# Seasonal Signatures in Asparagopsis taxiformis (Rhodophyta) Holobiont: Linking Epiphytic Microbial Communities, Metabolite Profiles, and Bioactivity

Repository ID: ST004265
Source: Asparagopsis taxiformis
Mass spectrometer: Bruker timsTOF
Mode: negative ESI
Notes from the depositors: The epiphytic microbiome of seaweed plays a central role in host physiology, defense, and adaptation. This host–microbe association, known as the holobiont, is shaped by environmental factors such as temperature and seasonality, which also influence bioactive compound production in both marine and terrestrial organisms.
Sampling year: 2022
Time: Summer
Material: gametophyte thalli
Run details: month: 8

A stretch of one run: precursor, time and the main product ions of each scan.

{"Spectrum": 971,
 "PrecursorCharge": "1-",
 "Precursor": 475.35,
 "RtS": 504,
 "mzs": [474.39,475.35,475.39],
 "intensities": [25,999,18]}

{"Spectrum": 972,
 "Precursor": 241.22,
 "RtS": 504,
 "mzs": [112.99,241.22],
 "intensities": [183,999]}

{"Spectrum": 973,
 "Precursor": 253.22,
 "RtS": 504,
 "mzs": [235.21,253.22],
 "intensities": [140,999]}

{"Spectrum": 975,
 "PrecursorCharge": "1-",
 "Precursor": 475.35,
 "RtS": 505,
 "mzs": [233.20,475.35,475.38],
 "intensities": [14,999,12]}

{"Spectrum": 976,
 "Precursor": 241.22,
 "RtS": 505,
 "mzs": [241.22],
 "intensities": [999]}

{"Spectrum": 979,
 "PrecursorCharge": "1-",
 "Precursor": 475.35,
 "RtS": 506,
 "mzs": [101.00,124.02,364.95,475.35,475.40],
 "intensities": [10,10,10,999,12]}

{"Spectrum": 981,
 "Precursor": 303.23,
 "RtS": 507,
 "mzs": [219.09,242.22,289.17,303.23],
 "intensities": [682,634,919,999]}

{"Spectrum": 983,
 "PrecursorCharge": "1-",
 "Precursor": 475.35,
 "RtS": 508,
 "mzs": [473.38,475.35,475.42],
 "intensities": [21,999,14]}

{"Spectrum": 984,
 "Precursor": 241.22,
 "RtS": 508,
 "mzs": [241.22],
 "intensities": [999]}

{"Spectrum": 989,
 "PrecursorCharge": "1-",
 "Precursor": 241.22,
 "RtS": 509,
 "mzs": [223.21,241.22],
 "intensities": [39,999]}

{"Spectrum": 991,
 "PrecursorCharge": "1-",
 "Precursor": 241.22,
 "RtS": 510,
 "mzs": [223.20,241.22],
 "intensities": [25,999]}

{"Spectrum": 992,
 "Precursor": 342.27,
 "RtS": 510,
 "mzs": [325.26],
 "intensities": [999]}

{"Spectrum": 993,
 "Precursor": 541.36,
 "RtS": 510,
 "mzs": [126.90,429.09,541.36],
 "intensities": [179,101,999]}

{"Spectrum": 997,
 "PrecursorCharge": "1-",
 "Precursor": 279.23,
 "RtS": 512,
 "mzs": [279.23],
 "intensities": [999]}

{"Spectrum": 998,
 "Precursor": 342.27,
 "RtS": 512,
 "mzs": [325.25],
 "intensities": [999]}

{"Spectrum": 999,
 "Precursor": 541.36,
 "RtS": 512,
 "mzs": [126.90,126.91,307.26,541.36],
 "intensities": [142,221,115,999]}

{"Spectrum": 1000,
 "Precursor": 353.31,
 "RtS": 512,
 "mzs": [353.31],
 "intensities": [999]}

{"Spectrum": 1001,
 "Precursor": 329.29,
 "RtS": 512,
 "mzs": [313.26,329.29],
 "intensities": [89,999]}

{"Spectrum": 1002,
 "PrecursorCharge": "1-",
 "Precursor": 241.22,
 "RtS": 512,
 "mzs": [241.22],
 "intensities": [999]}

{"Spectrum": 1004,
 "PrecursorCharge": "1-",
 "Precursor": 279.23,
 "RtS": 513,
 "mzs": [119.33,279.23],
 "intensities": [10,999]}

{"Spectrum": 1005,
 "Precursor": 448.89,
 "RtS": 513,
 "mzs": [126.91,363.19,448.89],
 "intensities": [999,50,549]}

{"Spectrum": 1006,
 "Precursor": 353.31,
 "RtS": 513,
 "mzs": [353.31],
 "intensities": [999]}

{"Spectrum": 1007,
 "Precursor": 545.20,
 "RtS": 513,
 "mzs": [126.91,241.22,308.27],
 "intensities": [999,47,42]}

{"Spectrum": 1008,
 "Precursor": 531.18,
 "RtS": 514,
 "mzs": [126.91,467.24,473.38],
 "intensities": [999,83,181]}

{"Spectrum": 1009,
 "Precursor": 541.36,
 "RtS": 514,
 "mzs": [126.91,129.02,307.27,337.23,541.35],
 "intensities": [359,322,165,218,999]}

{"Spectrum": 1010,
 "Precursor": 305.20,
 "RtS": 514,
 "mzs": [219.09,289.17,290.17,305.19,305.20],
 "intensities": [999,645,155,170,516]}

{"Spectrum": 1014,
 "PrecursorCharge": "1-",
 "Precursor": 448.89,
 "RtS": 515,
 "mzs": [126.90,405.27,433.24,433.87,448.89],
 "intensities": [999,43,35,34,492]}

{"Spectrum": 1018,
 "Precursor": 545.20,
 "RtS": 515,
 "mzs": [126.90,170.13,281.25,307.26],
 "intensities": [999,85,142,92]}

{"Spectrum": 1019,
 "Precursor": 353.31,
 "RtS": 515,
 "mzs": [335.29,353.31],
 "intensities": [148,999]}

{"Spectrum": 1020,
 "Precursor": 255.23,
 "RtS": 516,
 "mzs": [255.23],
 "intensities": [999]}

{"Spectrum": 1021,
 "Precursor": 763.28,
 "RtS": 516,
 "mzs": [126.87,126.91,157.02,279.23],
 "intensities": [30,999,38,32]}

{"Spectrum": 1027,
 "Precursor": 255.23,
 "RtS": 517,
 "mzs": [255.23],
 "intensities": [999]}

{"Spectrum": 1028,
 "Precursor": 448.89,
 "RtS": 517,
 "mzs": [126.90,363.18,448.89],
 "intensities": [999,174,716]}

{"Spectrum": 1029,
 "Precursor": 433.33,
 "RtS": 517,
 "mzs": [126.91,342.31,415.32,416.32,433.34],
 "intensities": [485,372,662,242,999]}

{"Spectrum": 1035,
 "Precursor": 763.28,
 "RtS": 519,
 "mzs": [126.91],
 "intensities": [999]}

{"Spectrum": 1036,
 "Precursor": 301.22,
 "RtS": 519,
 "mzs": [255.23,301.22],
 "intensities": [235,999]}

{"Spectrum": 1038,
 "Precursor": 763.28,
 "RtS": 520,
 "mzs": [126.90],
 "intensities": [999]}

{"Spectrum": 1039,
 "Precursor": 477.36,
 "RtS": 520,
 "mzs": [126.90,303.23,475.33,475.39,477.31,477.36],
 "intensities": [40,46,36,40,609,999]}

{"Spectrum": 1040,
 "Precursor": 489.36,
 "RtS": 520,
 "mzs": [255.24,389.26,489.36],
 "intensities": [262,172,999]}

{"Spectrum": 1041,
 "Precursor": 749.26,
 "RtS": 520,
 "mzs": [126.90],
 "intensities": [999]}

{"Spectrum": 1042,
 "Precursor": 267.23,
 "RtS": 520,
 "mzs": [267.23],
 "intensities": [999]}

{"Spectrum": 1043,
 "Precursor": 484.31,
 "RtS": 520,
 "mzs": [312.29,313.29],
 "intensities": [999,221]}

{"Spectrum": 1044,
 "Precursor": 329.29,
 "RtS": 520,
 "mzs": [311.28,312.28,313.26,329.29],
 "intensities": [70,32,63,999]}

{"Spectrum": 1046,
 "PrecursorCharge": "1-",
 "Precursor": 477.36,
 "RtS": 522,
 "mzs": [407.65,475.35,477.19,477.30,477.36],
 "intensities": [31,45,25,387,999]}

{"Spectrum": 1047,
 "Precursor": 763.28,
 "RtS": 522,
 "mzs": [126.91],
 "intensities": [999]}

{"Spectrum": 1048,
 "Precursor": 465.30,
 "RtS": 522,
 "mzs": [389.26,407.27,408.27,465.31],
 "intensities": [316,999,124,849]}

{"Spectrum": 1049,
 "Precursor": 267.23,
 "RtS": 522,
 "mzs": [267.24],
 "intensities": [999]}

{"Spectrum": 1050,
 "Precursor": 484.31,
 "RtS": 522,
 "mzs": [312.29],
 "intensities": [999]}

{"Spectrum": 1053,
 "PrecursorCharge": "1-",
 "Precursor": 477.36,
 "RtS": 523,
 "mzs": [476.34,477.30,477.34,477.36],
 "intensities": [43,440,85,999]}

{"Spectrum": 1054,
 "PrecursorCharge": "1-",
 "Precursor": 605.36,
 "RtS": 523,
 "mzs": [111.01,113.03,129.02,139.00,143.04,157.01,171.03,281.25,282.25,513.31],
 "intensities": [95,28,32,63,69,101,58,999,138,37]}

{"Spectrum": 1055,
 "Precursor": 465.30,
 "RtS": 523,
 "mzs": [389.26,405.29,407.24,407.27,465.31],
 "intensities": [451,170,114,999,820]}

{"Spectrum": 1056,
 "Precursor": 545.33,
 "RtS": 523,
 "mzs": [126.91,281.25,282.25,467.23,509.33],
 "intensities": [374,999,326,91,77]}

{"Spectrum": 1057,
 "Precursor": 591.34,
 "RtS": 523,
 "mzs": [111.01,126.91,157.01,226.15,281.24,281.25],
 "intensities": [179,765,220,134,138,999]}

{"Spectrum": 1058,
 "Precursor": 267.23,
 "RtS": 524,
 "mzs": [267.23],
 "intensities": [999]}

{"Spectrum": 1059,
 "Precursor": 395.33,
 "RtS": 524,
 "mzs": [113.07],
 "intensities": [999]}

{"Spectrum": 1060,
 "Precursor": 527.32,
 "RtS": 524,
 "mzs": [126.91],
 "intensities": [999]}

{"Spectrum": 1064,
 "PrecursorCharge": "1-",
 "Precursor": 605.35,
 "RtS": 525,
 "mzs": [111.01,126.90,139.00,157.01,171.03,249.06,255.23,263.08,281.25,282.25],
 "intensities": [165,66,107,66,63,33,24,40,999,157]}

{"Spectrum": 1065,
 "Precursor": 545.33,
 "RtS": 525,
 "mzs": [111.01,126.91,143.03,241.22,281.25,282.25,467.24,468.23],
 "intensities": [167,390,137,114,999,267,100,88]}

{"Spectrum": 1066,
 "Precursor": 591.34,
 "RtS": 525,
 "mzs": [111.01,126.91,263.08,281.25,282.26],
 "intensities": [235,437,246,999,268]}

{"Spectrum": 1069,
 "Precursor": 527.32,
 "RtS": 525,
 "mzs": [116.93,126.91,281.25],
 "intensities": [607,999,430]}

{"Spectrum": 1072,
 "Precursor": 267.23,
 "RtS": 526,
 "mzs": [267.23],
 "intensities": [999]}

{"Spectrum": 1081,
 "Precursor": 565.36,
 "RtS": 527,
 "mzs": [126.91,235.08,253.10,254.09,255.23,283.26,284.27],
 "intensities": [75,88,169,70,118,999,274]}

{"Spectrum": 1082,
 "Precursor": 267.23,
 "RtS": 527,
 "mzs": [267.22,267.23],
 "intensities": [528,999]}

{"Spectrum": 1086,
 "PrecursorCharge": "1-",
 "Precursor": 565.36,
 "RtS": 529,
 "mzs": [126.91,157.01,253.09,283.26,283.28,284.27],
 "intensities": [269,174,622,999,147,526]}

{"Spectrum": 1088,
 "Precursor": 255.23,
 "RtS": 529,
 "mzs": [250.96,255.23,255.25],
 "intensities": [315,999,244]}

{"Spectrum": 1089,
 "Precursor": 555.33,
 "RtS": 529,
 "mzs": [126.91,227.20],
 "intensities": [999,799]}

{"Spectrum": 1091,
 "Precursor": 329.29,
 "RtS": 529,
 "mzs": [118.29,311.28,312.28,313.25,313.26,329.29],
 "intensities": [34,107,46,47,47,999]}

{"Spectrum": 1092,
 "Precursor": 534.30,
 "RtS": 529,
 "mzs": [126.90,155.01,312.29,473.38,474.38,475.38],
 "intensities": [999,68,288,311,94,68]}

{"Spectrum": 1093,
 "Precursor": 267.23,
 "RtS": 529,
 "mzs": [267.23],
 "intensities": [999]}

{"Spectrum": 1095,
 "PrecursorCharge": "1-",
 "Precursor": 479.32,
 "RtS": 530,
 "mzs": [477.29,477.31,477.35,479.32],
 "intensities": [33,40,51,999]}

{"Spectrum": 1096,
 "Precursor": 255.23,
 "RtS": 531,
 "mzs": [255.23],
 "intensities": [999]}

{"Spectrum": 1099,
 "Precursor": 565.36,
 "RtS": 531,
 "mzs": [126.91,253.09,253.10,283.24,283.26,284.27],
 "intensities": [148,185,185,178,999,272]}

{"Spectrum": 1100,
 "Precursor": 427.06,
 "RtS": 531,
 "mzs": [126.90,297.26,365.16,427.06],
 "intensities": [999,76,102,494]}

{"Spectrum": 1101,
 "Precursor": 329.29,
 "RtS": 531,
 "mzs": [295.24,311.28,313.26,329.29],
 "intensities": [42,92,53,999]}

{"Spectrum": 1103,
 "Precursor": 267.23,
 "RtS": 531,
 "mzs": [267.23],
 "intensities": [999]}

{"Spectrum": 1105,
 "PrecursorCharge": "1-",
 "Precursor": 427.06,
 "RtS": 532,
 "mzs": [126.91,239.37,365.17,427.06],
 "intensities": [999,36,32,544]}

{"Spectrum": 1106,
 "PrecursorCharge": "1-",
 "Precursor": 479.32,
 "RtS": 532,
 "mzs": [125.00,126.91,450.43,477.36,479.32],
 "intensities": [42,49,42,108,999]}

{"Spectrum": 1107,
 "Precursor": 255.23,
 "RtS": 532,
 "mzs": [255.23],
 "intensities": [999]}

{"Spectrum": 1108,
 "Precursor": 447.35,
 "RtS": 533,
 "mzs": [225.21,315.82,363.19,385.35,429.33,447.34],
 "intensities": [298,361,340,312,964,999]}

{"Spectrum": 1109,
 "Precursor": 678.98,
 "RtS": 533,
 "mzs": [126.90,255.23,678.98],
 "intensities": [999,224,347]}

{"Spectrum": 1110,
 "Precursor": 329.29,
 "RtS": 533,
 "mzs": [310.80,311.28,312.28,313.26,314.25,314.26,329.29],
 "intensities": [46,116,36,185,36,61,999]}

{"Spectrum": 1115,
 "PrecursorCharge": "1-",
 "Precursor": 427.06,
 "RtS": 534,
 "mzs": [126.90,155.08,363.18,404.20,427.06],
 "intensities": [999,85,27,20,639]}

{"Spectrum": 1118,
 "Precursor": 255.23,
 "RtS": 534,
 "mzs": [255.23],
 "intensities": [999]}

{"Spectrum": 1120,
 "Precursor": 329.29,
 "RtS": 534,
 "mzs": [311.28,313.26,329.29],
 "intensities": [89,116,999]}

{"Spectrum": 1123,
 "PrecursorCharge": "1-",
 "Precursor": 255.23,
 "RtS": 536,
 "mzs": [237.22,255.23],
 "intensities": [9,999]}

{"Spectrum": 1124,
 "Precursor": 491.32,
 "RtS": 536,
 "mzs": [255.24,458.33,491.32],
 "intensities": [263,190,999]}

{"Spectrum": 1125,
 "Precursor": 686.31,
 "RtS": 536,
 "mzs": [126.91,156.08,559.37],
 "intensities": [999,174,358]}

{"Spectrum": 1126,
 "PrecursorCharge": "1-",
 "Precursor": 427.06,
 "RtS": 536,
 "mzs": [126.91,155.08,365.17,367.16,427.06],
 "intensities": [999,257,43,43,661]}

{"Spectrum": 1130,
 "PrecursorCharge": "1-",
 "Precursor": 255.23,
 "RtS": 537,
 "mzs": [237.22,255.23],
 "intensities": [14,999]}

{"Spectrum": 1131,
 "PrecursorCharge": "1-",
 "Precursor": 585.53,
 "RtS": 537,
 "mzs": [126.91,255.23,256.24],
 "intensities": [21,999,148]}

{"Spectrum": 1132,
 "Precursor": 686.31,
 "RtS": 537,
 "mzs": [126.91,255.24,256.24,323.11,407.27,641.58],
 "intensities": [999,759,440,328,408,304]}

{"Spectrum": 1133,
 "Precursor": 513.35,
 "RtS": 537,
 "mzs": [241.08,255.23,256.24],
 "intensities": [28,999,364]}

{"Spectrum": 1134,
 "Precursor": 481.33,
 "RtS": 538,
 "mzs": [181.06],
 "intensities": [999]}

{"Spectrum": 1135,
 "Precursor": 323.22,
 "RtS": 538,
 "mzs": [255.23],
 "intensities": [999]}

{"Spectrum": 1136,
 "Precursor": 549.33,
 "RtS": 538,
 "mzs": [126.90,217.13,229.18,255.23],
 "intensities": [785,272,999,642]}

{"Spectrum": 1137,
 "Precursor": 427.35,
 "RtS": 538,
 "mzs": [126.90,155.08,255.23,427.06],
 "intensities": [999,623,140,390]}

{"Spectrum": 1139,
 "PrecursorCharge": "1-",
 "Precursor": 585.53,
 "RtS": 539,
 "mzs": [255.23,256.24],
 "intensities": [999,196]}

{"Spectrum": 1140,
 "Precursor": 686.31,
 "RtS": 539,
 "mzs": [126.90,255.23],
 "intensities": [992,999]}

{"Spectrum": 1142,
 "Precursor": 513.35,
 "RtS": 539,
 "mzs": [255.23,256.24,257.24],
 "intensities": [999,274,21]}

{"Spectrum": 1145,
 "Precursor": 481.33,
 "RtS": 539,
 "mzs": [181.06,377.31,481.32],
 "intensities": [999,841,701]}
